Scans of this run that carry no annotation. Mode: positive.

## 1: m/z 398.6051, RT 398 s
S (>40%): 383.2908; 382.3226; 327.2960; 253.1285; 211.0813; 159.0817; 157.0751; 126.1693 | M (10-40%): 380.2088; 369.1533; 368.2767; 328.2364; 271.1674; 254.1281; 236.0846; 225.0569; 197.2197; 189.2404; 183.1585; 175.1752; 173.1190; 171.0612; 162.1469; 161.1005; 160.0843; 154.9889; 150.1343; 147.1157; 145.0663; 141.0376; 133.1311; 131.0967; 119.1087 | W (<10%): 339.9592; 169.0733; 158.1159

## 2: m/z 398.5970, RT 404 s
S (>40%): 327.2256; 253.1670; 157.1134 | M (10-40%): 396.3433; 383.2754; 382.2795; 381.3809; 328.3373; 328.1414; 272.2422; 254.2310; 225.1139; 224.1326; 219.1810; 211.1634; 201.1852; 199.0741; 183.0274; 173.0974; 171.0095; 161.0047; 159.1267; 158.1035; 151.1255; 147.1509; 145.0537; 143.1718; 142.1116; 140.9807; 133.1160; 131.1026; 129.0613; 128.0500; 126.1645; 119.1557; 115.0892

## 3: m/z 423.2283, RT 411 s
S (>40%): 203.0045 | M (10-40%): 407.1200; 406.2621; 405.9952; 405.1391; 404.1463; 403.2242; 389.1275; 367.1274; 355.2052; 261.1808; 205.0440 | W (<10%): 403.7487; 394.1055; 390.0775; 386.0291; 385.1851; 381.0854; 379.0412; 377.1680; 376.1212; 367.3708; 363.9840; 354.1471; 352.1702; 338.1477; 314.0461; 310.2827; 304.1190; 303.1760; 273.0527; 260.1121; 239.1099; 222.1157; 221.1292; 204.0757

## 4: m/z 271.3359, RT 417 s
S (>40%): 256.0230; 253.1830; 239.0239; 235.1784; 218.1398 | M (10-40%): 256.9905; 254.2393; 253.3032; 252.1559; 227.0841; 225.9894; 225.0842; 211.0837; 208.9597; 205.0845; 197.2197; 197.0027; 191.1779; 189.2090; 186.1969; 157.1468; 153.0533; 151.1732; 121.0320; 107.1472 | W (<10%): 243.1162; 241.9578; 236.1144; 218.9882; 165.0840; 149.1719; 142.0909; 111.1452

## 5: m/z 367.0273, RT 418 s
S (>40%): 347.1069; 334.0722; 303.0752; 203.0063 | M (10-40%): 349.0884; 348.1507; 338.2213; 333.0709; 329.0862; 321.0079; 307.0892; 306.1152; 305.0389; 280.1256; 267.0236; 243.9858; 238.1084 | W (<10%): 356.1791; 350.9249; 350.0403; 349.7997; 348.3303; 339.1475; 334.9927; 330.2656; 329.2286; 321.8857; 292.2209; 291.0956; 289.0830; 281.0440; 266.0155; 203.9551; 200.1288; 187.0222; 185.1637

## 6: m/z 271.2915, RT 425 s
S (>40%): 256.1096; 253.1805; 252.0691; 235.1476; 217.1606; 186.2060 | M (10-40%): 259.8669; 254.2972; 254.0930; 244.2122; 240.8388; 236.1767; 234.0531; 230.2457; 229.9283; 227.2344; 224.9826; 224.1467; 211.0227; 210.0847; 175.0415; 158.0529; 156.0217; 144.1045; 143.1467; 127.0874; 119.0531; 101.0218

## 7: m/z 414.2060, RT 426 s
S (>40%): 412.3670; 396.2762; 382.2420; 204.2033; 150.1523 | M (10-40%): 404.1760; 398.2793; 397.2706; 395.1776; 383.2410 | W (<10%): 403.1363; 394.2366; 382.7171; 376.3970; 370.1231; 366.9168; 354.2250; 341.0351; 340.1053; 326.3112; 325.0844; 273.1259; 272.1956; 253.1546; 225.0685; 213.1029; 211.2094; 205.1472; 185.0219; 178.1948; 159.0566; 157.1402; 151.1560; 149.1360; 133.1068; 129.1467

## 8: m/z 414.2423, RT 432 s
S (>40%): 412.3070; 396.2962; 395.2089; 394.2907 | M (10-40%): 398.3002; 397.2891; 382.2961; 269.1699; 204.1707; 150.1266 | W (<10%): 385.0574; 383.9942; 383.1201; 377.3160; 376.3011; 369.0933; 368.1324; 354.1410; 353.1834; 352.1117; 301.2096; 285.2224; 284.2269; 271.0830; 270.1660; 253.1553; 251.0841; 209.1319; 205.1010; 191.1934; 173.0912; 162.0392; 159.0575; 157.0983; 151.1125; 126.0874

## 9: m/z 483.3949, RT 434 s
S (>40%): 467.2212; 466.2078; 214.0869 | M (10-40%): 465.9195; 465.2147; 464.1235; 438.1344; 389.0095; 232.1145; 215.1252 | W (<10%): 474.0219; 468.3069; 463.3821; 454.0891; 453.2308; 452.1132; 449.1649; 448.3483; 447.2492; 440.1041; 439.0719; 437.1312; 427.0341; 422.2234; 421.1008; 419.2600; 405.0356; 392.0127; 386.9592; 383.1405; 372.3293; 364.9483; 337.2078; 327.1160; 325.0687; 303.0848

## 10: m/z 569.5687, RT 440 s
S (>40%): 509.2689 | M (10-40%): 510.2332; 353.1835 | W (<10%): 511.1870; 354.1709

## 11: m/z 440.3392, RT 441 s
S (>40%): 422.1093; 354.0661; 338.1062; 290.0437; 281.1074 | M (10-40%): 423.1236; 421.2426; 405.0793; 397.1261; 394.1845; 392.1056; 355.0526; 339.0901; 337.0301; 321.1374; 311.0952; 299.0753; 298.0808; 290.9804; 283.1014; 282.1125; 276.0636; 254.0966; 180.0676 | W (<10%): 404.0511; 395.0642; 381.1512; 379.1462; 374.0878; 327.1165; 322.1047; 309.1042; 255.1986; 253.0848; 210.0023; 190.0158

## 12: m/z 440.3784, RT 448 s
S (>40%): 422.0848; 354.0700; 290.0708; 281.1085 | M (10-40%): 423.2017; 395.0795; 394.1409; 356.0835; 355.1067; 339.0656; 338.0755; 337.0582; 323.0748; 311.0729; 298.0827; 283.0826; 282.0714; 276.0845; 254.0750; 179.9692 | W (<10%): 424.3079; 424.0398; 420.3141; 405.1958; 404.2250; 398.0325; 396.9841; 396.1119; 392.0596; 340.1268; 309.1022; 299.0750; 257.2063; 253.0487; 239.0180; 189.9891

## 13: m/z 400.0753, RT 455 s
S (>40%): 398.0693; 382.1241; 368.1320; 350.1153 | M (10-40%): 398.3116; 383.9663; 383.0222; 380.1250; 369.0980; 351.1297; 340.1131; 322.1006; 250.0607 | W (<10%): 388.9893; 386.0417; 381.3572; 381.1563; 380.3195; 358.0339; 357.0316; 354.0607; 353.1054; 338.0892; 324.2058; 320.1703; 308.0583; 307.0871; 300.0723; 269.0596; 241.0249; 237.0805; 193.0965

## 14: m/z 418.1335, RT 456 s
S (>40%): 400.1257; 386.1283; 385.1176; 382.1305 | M (10-40%): 401.1658; 399.1943; 398.1855; 387.0487; 383.1627; 368.0891; 358.1314; 350.1058; 322.1270 | W (<10%): 416.4543; 404.9900; 404.0985; 400.6826; 390.0730; 388.2013; 372.1321; 371.1592; 370.0690; 369.0971; 352.1838; 351.0644; 340.0748; 320.0567; 296.9852; 259.1830; 252.0731; 250.0558; 227.1166; 225.9739; 204.1521; 193.0943; 150.1030

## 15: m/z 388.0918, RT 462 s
S (>40%): 370.2979; 352.2960 | M (10-40%): 369.2940; 368.3332; 353.3051; 340.3112; 314.2437 | W (<10%): 371.3286; 370.8246; 350.3186; 341.3638; 326.2889

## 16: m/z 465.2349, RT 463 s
S (>40%): 447.1970; 405.2050; 367.0451; 345.1276; 303.1586; 203.0038 | M (10-40%): 455.4594; 450.9907; 449.1783; 448.3484; 446.1355; 445.9057; 445.4370; 436.9805; 431.1810; 430.2031; 427.2686; 423.1252; 408.1138; 405.9875; 388.1837; 368.1790; 365.2184; 356.1266; 351.9907; 335.0861; 332.0537; 331.0777; 295.2064; 252.0849; 225.0546; 203.9911 | W (<10%): 375.1472; 337.2091; 299.3031; 236.1489

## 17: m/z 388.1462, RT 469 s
S (>40%): 370.2964; 368.2816; 352.2701; 203.1333 | M (10-40%): 377.1784; 371.2442; 369.2458; 353.2492; 350.2582; 342.2758; 314.1784; 204.1378; 175.1538; 147.0599 | W (<10%): 370.7244; 369.9630; 355.0776; 351.1554; 350.4262; 347.0853; 340.3593; 340.1212; 329.1005; 326.2509; 325.0290; 315.1017; 300.1987; 299.0695; 296.3195; 274.1159; 249.0222; 247.1757; 221.1194; 191.9720; 133.0962; 119.0856

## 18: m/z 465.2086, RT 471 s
S (>40%): 447.1817; 401.1511; 354.1495; 335.1787; 269.1194; 246.0994; 224.1432 | M (10-40%): 449.3183; 448.1746; 446.2211; 445.2323; 429.1456; 427.1693; 421.1602; 420.1046; 417.1521; 407.2336; 406.1790; 403.2778; 396.1538; 386.2090; 378.1454; 357.1822; 356.2209; 353.1870; 347.1111; 344.6884; 307.1165; 264.2328; 263.1071; 245.0088; 225.0613; 202.9635; 155.0891 | W (<10%): 444.2023; 346.0596

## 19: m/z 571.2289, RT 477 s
S (>40%): 555.9787 | M (10-40%): 556.9183; 538.9931; 511.9581; 511.0081 | W (<10%): 557.9303; 540.9539; 539.9949; 513.0590

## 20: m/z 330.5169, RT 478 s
S (>40%): 312.2806 | M (10-40%): 313.2602; 294.3059 | W (<10%): 295.2549

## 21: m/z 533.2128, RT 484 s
S (>40%): 516.2561; 488.2744; 405.2853; 387.2412 | M (10-40%): 517.2571; 489.2543; 406.2214; 388.2634; 386.2748 | W (<10%): 513.0192; 490.2595; 472.2255; 407.2914; 334.1084; 319.2280; 274.1160

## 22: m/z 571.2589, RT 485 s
S (>40%): 555.9511; 553.0146 | M (10-40%): 556.9655; 554.9646; 553.9689; 540.9385; 539.9706; 538.9687; 525.9805; 525.0067; 510.9911; 437.1623 | W (<10%): 557.9780; 552.2191; 541.9434; 527.0427; 522.9359; 522.0667; 520.9617; 512.9702; 511.9677; 510.1687; 497.0504; 438.1148; 295.1361

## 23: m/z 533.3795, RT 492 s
S (>40%): 516.2222; 515.0409; 488.2445; 405.2831; 387.2109; 372.3408 | M (10-40%): 517.2385; 514.2735; 489.2486; 406.2792; 388.2576; 386.2241; 363.1634; 354.3322 | W (<10%): 531.2018; 523.0543; 513.2367; 502.2010; 499.2119; 497.9800; 497.0842; 496.3205; 496.0975; 491.8068; 490.3147; 472.0875; 471.1730; 470.1408; 469.0777; 461.0873; 397.0333; 373.2841; 333.9829; 319.2047; 301.2352; 228.1859

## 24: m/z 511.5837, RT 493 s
S (>40%): 494.2643; 214.1133 | M (10-40%): 495.2352; 493.2252; 215.0748 | W (<10%): 496.2596; 492.2351; 485.0441; 483.4093; 477.2987; 476.3528; 475.1398; 469.0007; 459.2080; 449.0227; 438.9856; 437.2411; 413.1645; 400.2747; 396.2678; 383.1188; 377.1273; 367.1936; 365.0937; 280.1780; 279.1062; 232.1164; 200.0178; 185.0547

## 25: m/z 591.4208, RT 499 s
S (>40%): 574.2559; 573.2777; 360.2317; 233.1625; 232.1070 | M (10-40%): 575.2231; 453.1594; 445.2513; 361.1711; 332.2220; 214.0747 | W (<10%): 572.3280; 556.2471; 462.1926; 461.2556; 446.2132; 342.1866; 333.2300; 314.2197; 234.2286; 215.1027; 186.0720

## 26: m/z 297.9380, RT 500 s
S (>40%): 279.2188; 263.1667; 245.1653 | M (10-40%): 281.1359; 280.2031; 278.1785; 207.1495; 179.1712; 165.1591; 161.1371 | W (<10%): 264.2203; 261.1630; 246.2445; 221.2216; 212.0953; 210.1556; 203.1684; 193.2117; 189.1843; 183.1649; 181.1288; 180.0727; 175.1717; 170.1553; 169.0871; 167.1622; 163.1114; 155.1506; 153.1200; 151.1614; 149.1806; 139.1432; 133.0772; 125.1638; 123.1292; 121.1314

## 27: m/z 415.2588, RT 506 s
S (>40%): 119.1180 | M (10-40%): 397.1594; 295.0505; 277.0391; 133.0424; 120.0720 | W (<10%): 398.0851; 279.0639; 259.0506; 247.0523; 151.0673; 127.0448

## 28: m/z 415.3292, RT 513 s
S (>40%): 119.1078 | M (10-40%): 397.1534; 295.0177; 277.0020; 247.0347; 133.0520; 120.1303 | W (<10%): 398.0861; 279.1012; 259.0528; 127.0307

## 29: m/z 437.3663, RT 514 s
S (>40%): 303.0798 | M (10-40%): 418.3008; 408.2195; 407.1192; 350.1660 | W (<10%): 420.2243; 419.3790; 419.2143; 417.1872; 410.4903; 409.2275; 391.0006; 379.1470; 377.0284; 352.0426; 349.1157; 323.2372; 322.1115; 319.2415; 304.9905; 304.1890; 304.0572; 259.0681; 243.0094; 232.2354; 195.0220; 155.0359

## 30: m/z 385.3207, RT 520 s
S (>40%): 367.2618; 366.2727 | M (10-40%): 370.9288; 368.0891; 365.9350; 355.1804; 352.0455; 349.1415; 339.0693; 337.2050; 329.0885; 325.3339; 294.2628; 277.2616; 271.1186; 261.0732; 259.1131; 228.1792; 209.2354 | W (<10%): 370.1194; 369.8679; 366.7920; 362.8658; 356.9286; 354.1783; 341.1975; 326.3039; 324.2320; 322.1072; 316.1938; 313.2035; 297.2949; 269.1465; 229.1862; 211.1078; 199.0549

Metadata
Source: Fungi
Instrument: amaZon X
Preparation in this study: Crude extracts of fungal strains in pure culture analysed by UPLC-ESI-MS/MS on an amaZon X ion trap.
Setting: root endosphere isolate
Method: UPLC-ESI-MS/MS, amaZon X
Material: crude extract of pure fungal culture
Study: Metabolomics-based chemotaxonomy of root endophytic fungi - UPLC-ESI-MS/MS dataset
